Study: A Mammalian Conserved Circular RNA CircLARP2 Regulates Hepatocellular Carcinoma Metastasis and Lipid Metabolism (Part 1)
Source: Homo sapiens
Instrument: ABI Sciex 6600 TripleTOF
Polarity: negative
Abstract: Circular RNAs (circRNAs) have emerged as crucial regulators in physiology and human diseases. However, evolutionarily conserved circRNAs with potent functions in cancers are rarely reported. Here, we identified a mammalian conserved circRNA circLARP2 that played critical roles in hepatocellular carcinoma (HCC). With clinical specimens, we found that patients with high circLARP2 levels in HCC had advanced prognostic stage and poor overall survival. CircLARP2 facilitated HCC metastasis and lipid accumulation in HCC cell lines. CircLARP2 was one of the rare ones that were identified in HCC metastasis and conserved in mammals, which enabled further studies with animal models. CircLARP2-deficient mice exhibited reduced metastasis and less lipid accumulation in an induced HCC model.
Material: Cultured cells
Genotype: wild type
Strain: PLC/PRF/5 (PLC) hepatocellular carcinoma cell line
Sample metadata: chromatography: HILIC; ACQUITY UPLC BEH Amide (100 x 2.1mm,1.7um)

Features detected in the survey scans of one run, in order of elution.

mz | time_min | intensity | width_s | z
1466.015 | 17.16 | 2.5e5 | 10 | 1
238.932 | 17.16 | 2.2e5 | 9 | -
306.920 | 17.16 | 2.0e5 | 8 | -
300.903 | 17.16 | 1.1e5 | 8 | -
384.937 | 17.18 | 3.3e5 | 8 | -
452.925 | 17.18 | 1.7e5 | 8 | -
446.907 | 17.18 | 1.3e5 | 9 | -
332.923 | 17.18 | 1.1e5 | 8 | -
310.932 | 17.20 | 5.8e5 | 11 | 1
304.915 | 17.20 | 1.9e5 | 29 | -
1135.940 | 17.20 | 1.4e5 | 9 | 1
303.915 | 17.20 | 1.2e5 | 12 | -
264.935 | 17.20 | 1.2e5 | 10 | -
928.837 | 17.20 | 1.1e5 | 8 | -
218.983 | 17.20 | 1.0e5 | 30 | -
1109.925 | 17.22 | 8.4e5 | 8 | 1
203.060 | 17.22 | 3.0e5 | 96 | -
1177.913 | 17.22 | 1.8e5 | 5 | 1
351.253 | 17.22 | 1.3e5 | 6 | 1
951.770 | 17.22 | 1.2e5 | 7 | 1
876.806 | 17.22 | 1.2e5 | 5 | -
925.754 | 17.22 | 1.1e5 | 5 | 1
850.791 | 17.22 | 1.0e5 | 7 | 1
1083.909 | 17.24 | 4.3e5 | 8 | 1
865.709 | 17.25 | 1.5e5 | 9 | 1
714.505 | 17.25 | 1.4e5 | 6 | 2
875.738 | 17.27 | 1.4e6 | 6 | 1
901.754 | 17.27 | 1.3e6 | 8 | 1
849.722 | 17.27 | 3.3e5 | 5 | 1
715.512 | 17.27 | 1.3e5 | 5 | 2
230.956 | 17.29 | 1.4e5 | 52 | -
1433.035 | 17.31 | 8.5e5 | 10 | 1
1460.054 | 17.31 | 3.0e5 | 10 | 1
1484.062 | 17.31 | 2.2e5 | 11 | 1
891.725 | 17.31 | 1.6e5 | 10 | 1
927.770 | 17.33 | 4.0e5 | 9 | 1
916.837 | 17.33 | 1.3e5 | 15 | 1
918.744 | 17.34 | 1.1e5 | 7 | 1
1191.928 | 17.36 | 5.4e5 | 5 | 1
1149.957 | 17.36 | 1.6e5 | 8 | 1
1113.911 | 17.36 | 1.4e5 | 7 | 1
1259.916 | 17.36 | 1.4e5 | 5 | 1
902.822 | 17.36 | 1.1e5 | 6 | 1
876.806 | 17.36 | 1.1e5 | 5 | 1
1165.912 | 17.38 | 4.1e5 | 6 | 1
323.222 | 17.38 | 1.2e5 | 8 | -
1233.900 | 17.38 | 1.2e5 | 5 | 1
1087.895 | 17.40 | 1.2e5 | 8 | 1
1132.872 | 17.42 | 1.8e5 | 8 | 1
959.774 | 17.42 | 1.4e5 | 5 | 1
889.754 | 17.43 | 6.0e5 | 6 | 1
915.770 | 17.43 | 4.6e5 | 6 | 1
933.759 | 17.43 | 3.0e5 | 5 | 1
863.738 | 17.43 | 1.9e5 | 6 | 1
953.785 | 17.43 | 1.4e5 | 12 | 1
907.743 | 17.43 | 1.3e5 | 6 | 1
979.801 | 17.45 | 1.3e5 | 10 | 1
1005.817 | 17.45 | 1.1e5 | 8 | 1
452.925 | 17.47 | 2.5e5 | 9 | 1
332.923 | 17.47 | 1.1e5 | 13 | -
242.944 | 17.49 | 1.1e6 | 86 | 1
930.853 | 17.49 | 4.7e5 | 7 | 1
384.937 | 17.49 | 4.0e5 | 12 | 1
378.920 | 17.49 | 3.8e5 | 15 | 1
956.869 | 17.49 | 3.4e5 | 7 | 1
233.931 | 17.49 | 1.5e5 | 285 | -
238.932 | 17.49 | 1.4e5 | 14 | -
306.920 | 17.49 | 1.3e5 | 14 | -
1111.940 | 17.51 | 5.0e5 | 6 | 1
904.837 | 17.51 | 2.8e5 | 4 | 1
1137.957 | 17.51 | 2.7e5 | 6 | 1
935.774 | 17.51 | 2.4e5 | 5 | 1
226.967 | 17.51 | 2.0e5 | 63 | 1
1134.885 | 17.51 | 1.3e5 | 9 | 1
919.757 | 17.52 | 1.7e5 | 10 | 1
1108.871 | 17.52 | 1.1e5 | 6 | 1
256.956 | 17.54 | 1.9e5 | 53 | -
249.979 | 17.56 | 9.0e5 | 114 | -
285.910 | 17.56 | 1.3e5 | 57 | -
877.754 | 17.58 | 7.2e5 | 5 | 1
209.927 | 17.58 | 1.8e5 | 163 | -
893.740 | 17.61 | 1.5e5 | 10 | 1
944.869 | 17.63 | 1.3e5 | 13 | 1
930.853 | 17.65 | 3.3e5 | 7 | -
955.801 | 17.65 | 2.7e5 | 9 | 1
918.853 | 17.65 | 2.2e5 | 7 | 1
904.837 | 17.65 | 1.8e5 | 5 | 1
744.558 | 17.65 | 1.6e5 | 10 | -
1151.972 | 17.65 | 1.2e5 | 7 | 1
1125.956 | 17.67 | 9.0e5 | 7 | 1
981.817 | 17.67 | 1.1e5 | 7 | 1
917.786 | 17.71 | 4.1e5 | 7 | 1
943.801 | 17.71 | 3.3e5 | 7 | 1
891.770 | 17.71 | 1.3e5 | 9 | 1
961.791 | 17.72 | 1.2e5 | 6 | 1
351.253 | 17.72 | 1.1e5 | 9 | 1
299.920 | 17.74 | 1.3e5 | 11 | 1
323.222 | 17.74 | 1.3e5 | 9 | 1
1174.941 | 17.74 | 1.2e5 | 7 | 1
303.915 | 17.74 | 1.1e5 | 9 | -
958.885 | 17.76 | 5.7e5 | 4 | 1
932.869 | 17.76 | 5.3e5 | 6 | 1
861.758 | 17.76 | 1.1e5 | 9 | 1
1086.887 | 17.78 | 1.3e5 | 8 | 1
957.816 | 17.83 | 7.8e5 | 8 | 1
931.801 | 17.85 | 1.4e6 | 6 | 1
905.785 | 17.85 | 6.9e5 | 6 | 1
983.832 | 17.87 | 1.4e5 | 8 | 1
958.884 | 17.89 | 4.1e5 | 7 | -
946.884 | 17.89 | 1.1e5 | 12 | -
932.869 | 17.91 | 3.3e5 | 6 | 1
960.899 | 17.91 | 3.3e5 | 12 | 1
887.775 | 17.91 | 2.2e5 | 6 | 1
861.759 | 17.91 | 1.5e5 | 6 | 1
945.817 | 17.94 | 2.1e5 | 8 | 1
889.790 | 17.96 | 6.4e5 | 6 | 1
971.833 | 17.96 | 1.5e5 | 5 | 1
915.806 | 17.96 | 1.4e5 | 7 | 1
879.762 | 17.96 | 1.1e5 | 8 | 1
863.775 | 17.98 | 5.4e5 | 6 | 1
853.746 | 17.98 | 1.1e5 | 7 | 1
975.819 | 18.05 | 1.3e5 | 6 | 1
985.848 | 18.07 | 4.2e5 | 7 | 1
949.803 | 18.07 | 1.3e5 | 7 | 1
959.833 | 18.09 | 5.7e5 | 6 | 1
933.817 | 18.09 | 2.7e5 | 6 | 1
1011.864 | 18.09 | 1.3e5 | 7 | 1
962.911 | 18.11 | 1.2e5 | 11 | 1
917.822 | 18.18 | 1.9e5 | 6 | 1
891.806 | 18.20 | 2.4e5 | 6 | 1
377.275 | 18.20 | 2.3e5 | 147 | -
1013.880 | 18.28 | 3.8e5 | 6 | 1
987.864 | 18.28 | 3.0e5 | 6 | 1
1004.854 | 18.28 | 1.7e5 | 7 | 1
1003.851 | 18.28 | 1.6e5 | 7 | -
977.835 | 18.29 | 1.3e5 | 7 | 1
333.940 | 18.33 | 1.2e5 | 8 | -
1041.911 | 18.46 | 2.2e5 | 6 | 1
1015.896 | 18.48 | 2.5e5 | 7 | 1
379.270 | 18.48 | 1.4e5 | 200 | -
1005.867 | 18.50 | 1.3e5 | 7 | 1
989.880 | 18.50 | 1.0e5 | 6 | 1
333.940 | 18.55 | 1.4e5 | 7 | -
265.952 | 18.55 | 1.2e5 | 10 | -
300.903 | 18.55 | 1.0e5 | 8 | -
1262.015 | 18.63 | 3.3e5 | 6 | 1
1043.927 | 18.66 | 1.6e5 | 6 | 1
1017.911 | 18.68 | 1.3e5 | 4 | 1
323.222 | 18.72 | 2.2e5 | 63 | -
510.884 | 18.79 | 1.2e5 | 9 | -
283.265 | 18.90 | 2.3e5 | 71 | 1
255.234 | 18.90 | 2.2e5 | 95 | -
351.253 | 18.94 | 1.7e5 | 62 | -
1358.219 | 18.99 | 1.3e5 | 7 | 1
236.106 | 19.07 | 1.3e5 | 196 | -
1426.283 | 19.16 | 1.2e5 | 5 | 1
226.963 | 19.25 | 1.3e5 | 153 | -
243.954 | 19.30 | 1.4e5 | 132 | -
265.149 | 19.47 | 2.6e5 | 198 | -
311.170 | 19.50 | 5.7e5 | 177 | -
230.901 | 19.59 | 1.1e5 | 135 | -
339.201 | 19.63 | 4.0e5 | 178 | 1
216.934 | 19.67 | 1.2e5 | 131 | -
297.154 | 19.69 | 1.9e5 | 178 | -
312.173 | 19.71 | 1.2e5 | 145 | -
326.189 | 19.80 | 1.1e5 | 178 | -
325.186 | 19.87 | 5.4e5 | 180 | -
361.165 | 20.12 | 1.4e5 | 182 | -
288.860 | 20.30 | 1.1e5 | 120 | -
286.863 | 20.61 | 1.2e5 | 119 | -
205.840 | 20.70 | 2.4e5 | 134 | -
207.837 | 20.83 | 2.4e5 | 134 | -
239.950 | 20.84 | 1.5e5 | 244 | -
215.869 | 20.90 | 2.6e5 | 182 | -
228.903 | 20.90 | 1.6e5 | 125 | -
296.892 | 21.01 | 3.7e5 | 124 | -
217.866 | 21.01 | 1.8e5 | 183 | -
225.898 | 21.03 | 4.0e5 | 250 | -
255.923 | 21.03 | 1.0e5 | 123 | -
357.879 | 21.04 | 1.5e5 | 114 | 1
227.895 | 21.04 | 1.4e5 | 205 | -
299.920 | 21.06 | 4.3e5 | 140 | -
323.911 | 21.06 | 2.2e5 | 124 | -
425.867 | 21.06 | 1.3e5 | 45 | -
265.952 | 21.10 | 2.2e5 | 139 | -
364.879 | 21.10 | 2.2e5 | 125 | -
298.889 | 21.10 | 2.2e5 | 125 | -
236.931 | 21.10 | 1.2e5 | 250 | -
232.932 | 21.10 | 1.0e5 | 198 | -
240.930 | 21.12 | 2.8e5 | 140 | -
432.867 | 21.12 | 2.2e5 | 67 | -
391.899 | 21.12 | 1.6e5 | 121 | -
366.876 | 21.12 | 1.5e5 | 124 | -
434.864 | 21.12 | 1.4e5 | 49 | -
500.855 | 21.13 | 2.4e5 | 24 | -
322.895 | 21.13 | 1.8e5 | 99 | -
306.920 | 21.15 | 1.4e6 | 74 | 1
374.908 | 21.15 | 9.9e5 | 22 | 1
238.932 | 21.15 | 8.2e5 | 142 | -
367.908 | 21.15 | 5.7e5 | 20 | 1
